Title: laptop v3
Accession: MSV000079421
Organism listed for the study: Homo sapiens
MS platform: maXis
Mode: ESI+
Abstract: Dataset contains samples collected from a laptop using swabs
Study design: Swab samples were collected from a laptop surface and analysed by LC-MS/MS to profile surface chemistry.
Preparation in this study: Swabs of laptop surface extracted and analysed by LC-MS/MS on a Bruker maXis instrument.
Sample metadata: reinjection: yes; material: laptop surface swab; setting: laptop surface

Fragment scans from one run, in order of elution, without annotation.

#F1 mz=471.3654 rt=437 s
132.0919 9
135.0772 9
145.1004 10
153.0690 15
173.0421 11
205.1182 11
224.2400 10
231.2103 10
251.0460 13
261.1854 10
319.2262 15
435.8391 9
469.3234 10
471.3614 100

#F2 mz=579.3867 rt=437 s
115.9743 13
124.9690 15
133.1016 17
163.1361 14
191.2005 14
200.1170 13
267.1154 34
276.1603 16
277.0366 14
531.3575 14
576.3972 14
577.4091 55
577.5231 14
579.3876 100

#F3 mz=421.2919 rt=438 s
109.1027 11
111.1204 12
131.0769 11
145.0991 12
146.9902 12
161.0955 13
161.1384 12
262.2052 13
310.2379 11
357.2505 13
409.9381 15
419.2610 17
419.4415 16
421.2921 100

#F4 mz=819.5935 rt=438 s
184.0736 7
212.1547 4
265.1448 4
397.2396 5
419.2779 5
421.2911 100
422.2925 34
423.3026 15
423.3462 13
424.3399 8
475.3477 5
485.3184 4
816.5303 4
817.5477 9

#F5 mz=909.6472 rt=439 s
121.0993 10
225.1074 6
477.2961 6
493.3489 7
508.3656 8
509.3884 9
511.3509 9
537.4066 6
571.3882 6
601.3463 7
905.6279 10
907.5908 10
907.6237 7
909.6455 100

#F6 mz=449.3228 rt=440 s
95.0891 14
109.1153 15
119.0885 15
145.1016 28
173.1302 15
185.1321 16
188.0928 14
201.1652 35
207.0796 14
219.0833 16
244.2204 14
386.3264 15
391.3294 21
449.3248 100

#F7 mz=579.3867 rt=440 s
173.1025 8
177.0913 8
177.1575 8
197.0769 8
233.0742 7
267.1259 10
275.1570 8
313.2729 11
323.1462 8
521.3903 12
576.3961 22
577.3945 30
577.5033 8
579.3866 100

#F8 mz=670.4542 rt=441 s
171.1007 3
199.1005 3
227.1289 6
345.1980 5
359.2195 5
397.2152 5
401.2315 6
415.2215 4
481.3524 3
605.3969 4
667.4407 15
667.5116 5
668.4508 8
670.4544 100

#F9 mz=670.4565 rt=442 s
211.1426 3
227.1299 4
362.8654 3
365.1269 5
397.2227 5
401.2254 7
415.2365 7
425.3362 4
477.3187 3
481.3486 5
651.4332 5
667.4634 12
668.4580 7
670.4567 100

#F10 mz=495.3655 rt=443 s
46.0199 15
91.0609 14
105.0682 15
119.0841 15
133.0996 15
135.0751 14
148.9739 16
195.1040 14
204.0918 14
226.8774 16
239.1266 15
249.1314 17
493.3390 36
495.3631 100

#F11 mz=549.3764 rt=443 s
126.0362 12
153.0545 13
211.0934 21
233.1186 19
239.1940 12
281.2892 13
294.1357 19
295.1529 12
335.2608 14
487.4197 12
507.3332 19
515.8616 13
547.3631 62
549.3735 100

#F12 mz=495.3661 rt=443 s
77.9360 11
93.0756 13
95.0851 10
123.1266 10
183.0975 13
193.1165 15
239.1220 17
268.1211 11
313.2762 14
492.2782 13
492.3361 13
493.3476 15
493.3786 16
495.3631 100

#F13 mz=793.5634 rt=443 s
95.0814 4
184.0786 7
228.0949 6
307.1725 5
365.1390 5
449.3184 6
469.2855 6
524.2686 4
529.3161 5
690.4562 4
789.5433 5
790.5309 8
791.5030 12
793.5610 100

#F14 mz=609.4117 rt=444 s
158.1140 14
239.0987 25
277.1794 15
293.1578 17
315.1614 19
336.1898 14
351.1779 16
425.3379 21
465.2966 13
565.3687 14
566.3498 15
606.4134 31
607.4213 34
609.4142 100

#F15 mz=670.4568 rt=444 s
157.1279 6
193.0862 6
227.1323 6
361.1704 6
369.2413 7
401.2263 10
401.2596 6
431.2731 7
605.4252 6
653.4561 6
667.4519 28
668.4491 26
668.4670 22
670.4537 100

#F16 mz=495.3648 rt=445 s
57.9349 9
107.0787 7
117.0756 8
209.0787 7
221.0833 7
335.1368 7
351.2032 8
360.2298 7
381.2768 8
395.4270 7
397.0023 9
446.2834 7
493.3582 12
495.3634 100

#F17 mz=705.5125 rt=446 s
148.1183 2
151.1074 2
305.1561 2
333.2103 3
365.1490 2
449.2674 3
449.3152 3
549.3810 2
615.4304 2
702.4520 3
703.4501 8
703.4841 6
703.5385 3
705.5108 100

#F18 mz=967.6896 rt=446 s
105.0720 3
156.1423 5
449.3184 7
450.3239 9
455.3479 3
463.3126 3
521.3443 4
537.3698 3
709.3723 3
929.7069 3
964.5930 4
965.6043 4
965.6417 3
967.6905 100

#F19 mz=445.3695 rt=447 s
95.0833 57
107.0822 55
109.0945 56
115.0500 57
119.0884 100
133.1148 60
134.1016 59
143.0800 60
151.1172 59
171.1174 58
175.1623 59
211.1482 67
285.2854 60
374.2903 57

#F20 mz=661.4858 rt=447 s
105.0678 2
111.9395 2
149.1002 2
211.1011 2
333.1751 2
335.1859 4
347.2220 3
389.2183 2
407.1537 2
409.1812 4
491.3203 3
505.3524 3
659.4488 7
661.4852 100

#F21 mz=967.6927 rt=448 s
115.0535 4
129.9731 3
227.1218 3
337.2079 3
449.3203 6
451.3166 6
467.3435 3
500.3894 3
537.3728 4
548.4017 3
649.4165 3
964.6023 4
965.5975 5
967.6889 100

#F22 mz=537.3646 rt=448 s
157.1005 68
161.1438 61
209.0760 52
242.0564 57
267.1292 63
281.1317 86
314.2792 73
331.2173 54
363.8129 54
477.3144 80
477.3629 54
522.1765 66
534.3826 94
535.3694 100

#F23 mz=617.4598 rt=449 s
147.1183 2
273.2639 2
317.1730 7
318.1465 2
318.1730 3
319.1929 2
333.1282 2
363.2182 2
597.3781 2
601.3873 2
602.4773 2
615.3563 2
615.4220 7
617.4597 100

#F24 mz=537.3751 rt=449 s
130.9724 13
180.1021 15
194.0544 15
209.0750 25
225.1089 12
256.8083 13
267.1174 20
281.1369 12
400.2858 12
491.3214 12
497.2895 12
520.3922 13
535.3615 34
537.3762 100

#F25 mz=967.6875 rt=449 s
135.1177 3
242.8986 3
371.2692 3
403.2551 3
475.3345 4
487.3379 3
493.3436 4
504.3916 3
531.3860 3
537.3754 5
653.3901 4
965.6055 4
965.7935 3
967.6874 100

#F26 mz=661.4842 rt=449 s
171.1030 15
333.1673 20
335.1763 9
347.2198 11
361.2366 8
367.2076 10
389.2302 9
409.1817 17
421.3471 8
477.3188 13
505.3430 8
658.4304 10
659.4496 30
661.4811 100

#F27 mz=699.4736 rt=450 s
249.1047 5
300.1752 7
317.1728 5
399.2217 5
401.2285 13
403.2659 5
475.3311 5
529.3299 5
695.4829 5
696.4407 4
696.4894 10
697.1078 6
697.4608 16
699.4763 100

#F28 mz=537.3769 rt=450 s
114.0617 9
129.9776 9
136.1240 9
147.1134 9
173.1340 11
173.1523 10
189.1608 14
237.1380 9
268.1195 11
361.8131 11
520.3650 12
534.3716 17
535.3553 35
537.3738 100

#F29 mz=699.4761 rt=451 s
156.1102 5
227.1200 7
294.9991 5
314.2914 4
317.1660 5
385.2168 6
401.2318 8
483.3647 10
540.4527 5
636.4539 5
695.4991 5
696.4572 7
697.4589 16
699.4745 100

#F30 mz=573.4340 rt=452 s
170.9901 3
245.1576 3
245.2316 3
260.1459 3
276.1688 4
321.1683 5
323.2038 3
331.1704 3
361.2648 3
446.2672 3
493.9741 3
507.3705 4
571.4128 6
573.4329 100
